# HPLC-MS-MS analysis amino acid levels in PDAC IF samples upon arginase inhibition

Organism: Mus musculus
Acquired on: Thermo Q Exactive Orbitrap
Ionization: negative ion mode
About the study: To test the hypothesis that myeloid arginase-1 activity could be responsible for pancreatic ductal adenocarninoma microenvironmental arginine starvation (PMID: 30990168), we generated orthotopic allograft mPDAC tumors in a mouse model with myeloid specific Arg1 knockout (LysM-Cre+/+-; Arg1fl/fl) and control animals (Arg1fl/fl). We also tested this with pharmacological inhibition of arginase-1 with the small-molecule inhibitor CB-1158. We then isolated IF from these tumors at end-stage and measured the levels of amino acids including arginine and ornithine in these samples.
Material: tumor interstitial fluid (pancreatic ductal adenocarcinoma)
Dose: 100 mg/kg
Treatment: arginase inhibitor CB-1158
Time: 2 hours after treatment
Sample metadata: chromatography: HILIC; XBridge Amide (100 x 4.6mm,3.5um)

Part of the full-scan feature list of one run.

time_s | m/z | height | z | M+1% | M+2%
159 | 74.025 | 2.5e5 | - | - | -
159 | 85.005 | 1.6e5 | - | - | -
159 | 156.984 | 4.0e4 | - | - | -
159 | 141.024 | 2.7e4 | - | - | -
160 | 154.037 | 4.8e4 | - | - | -
162 | 79.030 | 3.6e4 | - | - | -
163 | 61.988 | 6.9e5 | - | - | -
165 | 105.019 | 5.4e4 | - | - | -
167 | 121.031 | 2.8e4 | - | - | -
167 | 119.031 | 2.3e4 | - | - | -
168 | 83.025 | 3.7e5 | - | - | -
168 | 141.026 | 1.7e4 | - | - | -
168 | 141.036 | 1.7e4 | - | - | -
170 | 143.036 | 3.6e4 | - | - | -
170 | 119.031 | 2.4e4 | - | - | -
171 | 157.062 | 1.8e4 | - | - | -
171 | 144.031 | 1.7e4 | - | - | -
174 | 305.082 | 3.3e4 | - | - | -
179 | 61.020 | 4.2e4 | - | - | -
179 | 162.843 | 3.5e4 | - | - | -
181 | 120.032 | 3.7e4 | - | - | -
181 | 272.883 | 2.8e4 | - | - | -
181 | 140.972 | 2.6e4 | - | - | -
182 | 112.052 | 4.8e5 | - | - | -
182 | 143.036 | 3.2e4 | - | - | -
182 | 141.077 | 1.8e4 | - | - | -
185 | 194.906 | 1.9e5 | - | - | -
185 | 195.906 | 3.4e4 | - | - | -
185 | 213.056 | 3.3e4 | - | - | -
187 | 173.004 | 3.0e5 | 1 | 3 | -
187 | 241.030 | 1.1e5 | - | - | -
187 | 96.970 | 5.4e4 | - | - | -
187 | 118.927 | 1.9e4 | - | - | -
189 | 141.012 | 4.9e4 | - | - | -
189 | 98.967 | 1.7e4 | - | - | -
189 | 190.970 | 1.7e4 | - | - | -
190 | 73.030 | 4.8e5 | - | - | -
190 | 99.009 | 1.7e4 | - | - | -
192 | 125.900 | 4.7e4 | - | - | -
192 | 279.004 | 2.2e4 | - | - | -
